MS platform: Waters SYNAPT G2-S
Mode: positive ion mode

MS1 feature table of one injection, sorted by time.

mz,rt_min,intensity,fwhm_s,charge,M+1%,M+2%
771.621,12.60,2.8e2,6,-,-,-
523.299,12.60,2.5e2,3,-,-,-
325.273,12.60,2.4e2,4,-,-,-
241.236,12.60,2.3e2,5,-,-,-
603.327,12.61,4.8e2,2,-,-,-
468.388,12.61,4.2e2,2,-,-,-
819.650,12.61,3.0e2,6,-,-,-
325.214,12.61,3.0e2,1,-,-,-
567.328,12.61,2.8e2,7,-,-,-
634.462,12.61,2.6e2,3,-,-,-
884.704,12.61,2.6e2,3,-,-,-
467.373,12.61,5.6e2,3,-,-,-
510.686,12.61,2.5e2,2,-,-,-
89.060,12.61,2.5e2,5,-,-,-
367.336,12.61,2.4e2,7,-,-,-
301.285,12.61,5.4e2,10,-,-,-
551.503,12.61,3.2e2,3,-,-,-
761.585,12.62,2.6e2,3,-,-,-
801.585,12.62,2.4e2,3,-,-,-
912.732,12.63,3.7e2,3,-,-,-
630.624,12.63,5.6e2,3,-,-,-
634.453,12.63,5.2e2,8,-,-,-
547.403,12.63,3.7e2,7,-,-,-
926.691,12.63,2.8e2,2,-,-,-
619.322,12.64,4.7e2,3,-,-,-
954.728,12.64,4.7e2,4,-,-,-
912.743,12.64,3.8e2,3,-,-,-
614.444,12.64,3.1e2,4,-,-,-
945.784,12.64,2.7e2,10,-,-,-
819.637,12.64,2.6e2,3,-,-,-
210.185,12.64,2.5e2,6,-,-,-
813.544,12.64,2.4e2,2,-,-,-
507.308,12.64,3.9e2,5,-,-,-
369.298,12.64,3.5e2,11,-,-,-
273.183,12.64,2.8e2,3,-,-,-
428.310,12.64,2.3e2,3,-,-,-
471.235,12.65,4.2e2,3,-,-,-
622.798,12.65,2.7e2,3,-,-,-
923.690,12.65,2.4e2,3,-,-,-
793.675,12.65,4.5e2,5,-,-,-
761.596,12.65,3.7e2,5,-,-,-
384.568,12.65,3.0e2,4,-,-,-
255.230,12.65,3.0e2,4,-,-,-
938.751,12.65,2.8e2,4,-,-,-
591.429,12.65,2.5e2,6,-,-,-
369.125,12.66,3.9e2,2,-,-,-
810.557,12.66,3.4e2,5,-,-,-
363.308,12.66,2.9e2,6,-,-,-
304.300,12.66,2.9e2,6,-,-,-
925.693,12.66,5.4e2,2,-,-,-
657.579,12.66,3.7e2,11,-,-,-
766.534,12.66,3.3e2,5,-,-,-
797.623,12.66,3.3e2,2,-,-,-
381.250,12.66,3.0e2,4,-,-,-
282.279,12.66,2.8e2,5,-,-,-
421.342,12.66,2.4e2,6,-,-,-
910.722,12.66,4.5e2,6,-,-,-
341.306,12.66,3.7e2,6,-,-,-
642.513,12.66,3.1e2,4,-,-,-
507.304,12.66,3.0e2,3,-,-,-
151.040,12.66,2.9e2,2,-,-,-
943.694,12.66,2.8e2,3,-,-,-
641.626,12.66,2.8e2,4,-,-,-
930.722,12.67,3.6e2,4,-,-,-
600.467,12.67,3.4e2,8,-,-,-
473.405,12.67,2.8e2,4,-,-,-
449.255,12.68,3.5e2,2,-,-,-
631.614,12.68,2.6e2,2,-,-,-
888.563,12.68,2.6e2,3,-,-,-
393.308,12.68,4.8e2,4,-,-,-
943.712,12.68,4.1e2,8,-,-,-
1132.787,12.68,2.9e2,3,-,-,-
271.155,12.68,2.6e2,3,-,-,-
666.638,12.68,2.6e2,4,-,-,-
812.540,12.68,4.7e2,2,-,-,-
928.698,12.68,4.0e2,3,-,-,-
799.568,12.68,2.8e2,2,-,-,-
443.337,12.68,2.5e2,5,-,-,-
767.537,12.68,2.5e2,2,-,-,-
327.252,12.68,2.4e2,2,-,-,-
591.500,12.68,2.4e2,4,-,-,-
427.305,12.69,5.5e2,6,-,-,-
473.398,12.69,5.4e2,6,-,-,-
290.087,12.69,3.4e2,16,-,-,-
350.252,12.69,3.3e2,5,-,-,-
883.703,12.69,3.2e2,5,-,-,-
937.747,12.69,2.9e2,4,-,-,-
397.294,12.69,3.7e2,4,-,-,-
679.478,12.69,3.0e2,2,-,-,-
885.722,12.70,4.1e2,5,-,-,-
372.348,12.70,3.7e2,10,-,-,-
912.739,12.70,3.5e2,2,-,-,-
343.297,12.70,3.2e2,3,-,-,-
794.682,12.70,2.9e2,6,-,-,-
656.569,12.70,5.1e2,4,-,-,-
1035.389,12.70,3.4e2,7,-,-,-
474.403,12.70,3.2e2,2,-,-,-
284.293,12.70,3.3e2,2,-,-,-
170.129,12.70,3.1e2,10,-,-,-
635.457,12.70,2.6e2,10,-,-,-
935.734,12.70,2.4e2,4,-,-,-
793.674,12.71,4.5e2,5,-,-,-
603.526,12.71,3.8e2,3,-,-,-
792.657,12.71,3.8e2,2,-,-,-
969.722,12.71,2.9e2,1,-,-,-
1158.812,12.71,2.6e2,1,-,-,-
769.595,12.71,2.4e2,15,-,-,-
678.477,12.71,5.2e2,2,-,-,-
761.588,12.71,4.6e2,2,-,-,-
629.559,12.71,4.3e2,2,-,-,-
945.720,12.71,4.2e2,2,1,53,-
953.727,12.71,2.6e2,6,-,-,-
909.728,12.71,4.3e2,4,-,-,-
819.644,12.71,3.0e2,4,-,-,-
730.935,12.72,3.7e2,2,-,-,-
617.516,12.72,3.3e2,4,-,-,-
810.556,12.72,2.7e2,2,-,-,-
482.397,12.72,2.6e2,1,-,-,-
499.356,12.72,3.8e2,3,-,-,-
579.325,12.72,3.6e2,1,-,-,-
453.285,12.72,3.1e2,4,-,-,-
140.002,12.72,2.7e2,3,-,-,-
429.298,12.72,2.7e2,4,-,-,-
1157.795,12.72,2.5e2,2,-,-,-
953.763,12.72,2.3e2,2,-,-,-
441.299,12.73,5.6e2,1,-,-,-
485.349,12.73,4.2e2,2,-,-,-
556.440,12.73,4.1e2,3,-,-,-
943.691,12.73,3.7e2,2,-,-,-
458.349,12.73,4.2e2,10,-,-,-
468.389,12.73,3.7e2,3,-,-,-
604.538,12.73,3.3e2,11,-,-,-
549.489,12.73,3.0e2,2,-,-,-
702.498,12.73,2.9e2,2,-,-,-
304.302,12.73,2.8e2,1,-,-,-
910.719,12.73,3.4e2,2,-,-,-
912.740,12.73,3.2e2,1,-,-,-
883.689,12.73,2.8e2,2,-,-,-
901.692,12.73,2.6e2,3,-,-,-
723.508,12.73,2.3e2,4,-,-,-
171.150,12.74,3.9e2,4,-,-,-
363.310,12.74,3.5e2,8,-,-,-
953.741,12.74,3.2e2,2,-,-,-
955.682,12.74,3.2e2,4,-,-,-
575.500,12.74,5.0e2,3,-,-,-
955.719,12.74,4.4e2,8,-,-,-
599.500,12.74,4.3e2,4,-,-,-
783.572,12.74,2.9e2,20,-,-,-
615.494,12.74,2.6e2,6,-,-,-
531.238,12.75,5.1e2,8,-,-,-
1034.383,12.75,4.6e2,13,-,-,-
925.690,12.75,4.1e2,9,1,90,-
351.253,12.75,2.9e2,3,-,-,-
957.701,12.75,2.4e2,3,-,-,-
1131.787,12.75,5.5e2,14,1,63,31
632.570,12.75,4.6e2,8,-,-,-
967.718,12.75,2.9e2,5,-,-,-
347.313,12.75,2.8e2,1,-,-,-
589.484,12.75,2.7e2,9,-,-,-
941.708,12.76,4.0e2,8,-,-,-
630.554,12.76,3.9e2,2,-,-,-
929.700,12.76,3.5e2,2,-,-,-
144.066,12.76,2.7e2,6,-,-,-
945.781,12.76,2.5e2,6,-,-,-
341.094,12.76,5.5e2,2,-,-,-
634.451,12.76,3.9e2,2,-,-,-
951.717,12.76,2.8e2,2,-,-,-
943.731,12.76,2.7e2,3,-,-,-
969.742,12.76,2.5e2,3,-,-,-
471.235,12.76,2.4e2,2,-,-,-
413.324,12.77,5.1e2,4,-,-,-
284.295,12.77,4.8e2,4,-,-,-
526.432,12.77,2.4e2,4,-,-,-
551.334,12.77,5.4e2,7,-,-,-
623.298,12.77,5.4e2,7,-,-,-
913.742,12.77,4.4e2,4,-,-,-
792.567,12.77,2.5e2,11,-,-,-
381.252,12.77,4.5e2,2,-,-,-
347.319,12.77,3.9e2,6,-,-,-
632.632,12.77,3.7e2,4,-,-,-
943.713,12.77,2.8e2,2,-,-,-
408.369,12.77,2.7e2,5,-,-,-
772.625,12.77,2.4e2,5,-,-,-
413.290,12.78,4.1e2,8,-,-,-
341.097,12.78,3.8e2,3,-,-,-
640.622,12.78,3.6e2,7,-,-,-
187.145,12.78,3.2e2,11,-,-,-
465.354,12.78,3.2e2,5,-,-,-
453.282,12.78,2.7e2,2,-,-,-
442.322,12.78,2.4e2,2,-,-,-
663.458,12.78,2.4e2,2,-,-,-
350.254,12.78,4.9e2,9,-,-,-
581.326,12.78,4.3e2,5,-,-,-
601.305,12.78,4.1e2,6,-,-,-
956.730,12.78,3.4e2,4,-,-,-
639.497,12.78,3.0e2,5,-,-,-
138.055,12.78,2.5e2,5,-,-,-
657.571,12.78,3.3e2,4,-,-,-
599.504,12.78,3.3e2,3,-,-,-
290.090,12.78,3.1e2,4,-,-,-
